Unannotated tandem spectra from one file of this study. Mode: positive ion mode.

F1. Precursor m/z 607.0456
(151.154 4); (197.990 7); (198.998 86); (209.028 4); (238.283 7); (291.023 5); (304.958 4); (335.013 100); (339.803 4); (384.802 4); (406.785 4); (471.029 18); (524.194 4); (551.604 4); (555.683 4); (555.694 5); (593.008 4); (607.044 16)

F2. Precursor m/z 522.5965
(104.108 50); (184.073 100); (243.887 5); (248.993 5); (276.827 6); (293.204 5); (373.187 5); (397.841 5); (422.680 5); (430.396 5); (440.866 5); (447.808 5); (454.736 5); (455.242 5); (459.190 6); (469.173 5); (504.342 5); (522.596 18)

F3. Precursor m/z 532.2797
(104.108 48); (145.851 3); (192.845 4); (252.164 4); (305.988 4); (312.986 4); (316.950 4); (356.813 4); (397.338 4); (422.876 4); (435.863 4); (440.969 4); (463.858 4); (473.206 39); (473.227 19); (499.066 4); (499.277 4); (532.279 100)

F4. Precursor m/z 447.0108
(140.174 7); (159.006 13); (174.979 36); (176.008 31); (204.824 6); (223.171 6); (240.128 7); (283.218 6); (291.042 6); (295.021 6); (296.024 8); (310.995 100); (312.023 38); (322.664 6); (348.059 7); (348.755 6); (349.166 6); (447.010 75)

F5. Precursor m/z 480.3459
(104.108 100); (107.914 6); (113.140 6); (118.922 6); (125.000 7); (125.928 6); (148.973 6); (184.073 9); (213.876 6); (217.816 6); (269.797 6); (298.780 6); (335.853 6); (388.289 7); (400.721 7); (412.787 6); (464.076 6); (480.344 91)

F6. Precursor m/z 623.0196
(177.999 5); (213.964 5); (214.972 15); (216.080 4); (238.164 7); (323.811 4); (350.987 40); (425.883 4); (433.531 4); (476.465 4); (487.003 57); (502.430 4); (510.993 5); (513.318 5); (571.855 4); (581.332 4); (592.537 4); (623.019 100)

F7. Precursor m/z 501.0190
(132.154 7); (137.131 6); (142.865 6); (169.209 6); (187.044 6); (214.972 41); (227.979 6); (228.987 7); (244.959 6); (273.115 6); (340.310 7); (350.987 70); (365.003 82); (366.006 8); (382.343 7); (434.822 6); (481.338 6); (501.018 100)

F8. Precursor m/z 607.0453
(101.863 5); (159.936 4); (198.998 37); (238.283 4); (255.163 4); (324.874 4); (335.013 100); (336.016 6); (339.695 4); (350.911 4); (387.780 5); (431.986 5); (470.412 5); (471.029 86); (472.032 15); (502.996 5); (526.130 4); (607.044 32)

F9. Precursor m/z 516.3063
(104.108 39); (126.841 5); (146.982 22); (148.061 4); (178.132 4); (224.082 4); (230.154 4); (235.942 4); (311.257 23); (331.053 4); (340.259 4); (340.769 4); (371.429 4); (396.400 5); (399.702 4); (457.232 69); (467.439 5); (516.305 100)

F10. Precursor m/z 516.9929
(104.108 84); (146.982 44); (177.881 2); (222.190 2); (230.945 11); (238.014 2); (305.206 2); (311.257 11); (366.961 3); (380.977 10); (386.070 2); (433.742 3); (441.811 2); (444.950 2); (457.232 100); (458.235 24); (480.676 2); (488.134 2)

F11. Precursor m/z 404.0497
(100.885 6); (132.019 9); (135.073 5); (141.873 7); (146.988 6); (159.006 25); (172.991 7); (217.954 7); (221.221 6); (231.014 6); (238.948 6); (267.026 9); (268.034 100); (316.955 6); (320.052 7); (344.821 8); (394.979 8); (404.050 70)

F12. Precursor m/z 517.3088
(104.108 100); (110.093 3); (146.982 32); (243.010 4); (293.140 3); (311.257 16); (312.260 3); (313.273 6); (366.961 5); (380.977 6); (403.865 3); (414.431 5); (439.653 4); (457.231 71); (458.235 30); (459.213 4); (459.247 64); (517.308 33)

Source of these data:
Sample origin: Bathymodiolus puteoserpentis
This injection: method: AP-MALDI imaging, DHB matrix, positive mode
Dataset: MetaboLights MTBLS805 - GNPS Spatial metabolomics of in situ, host-microbe interactions (On-tissue MALDI imaging MS/MS assay)
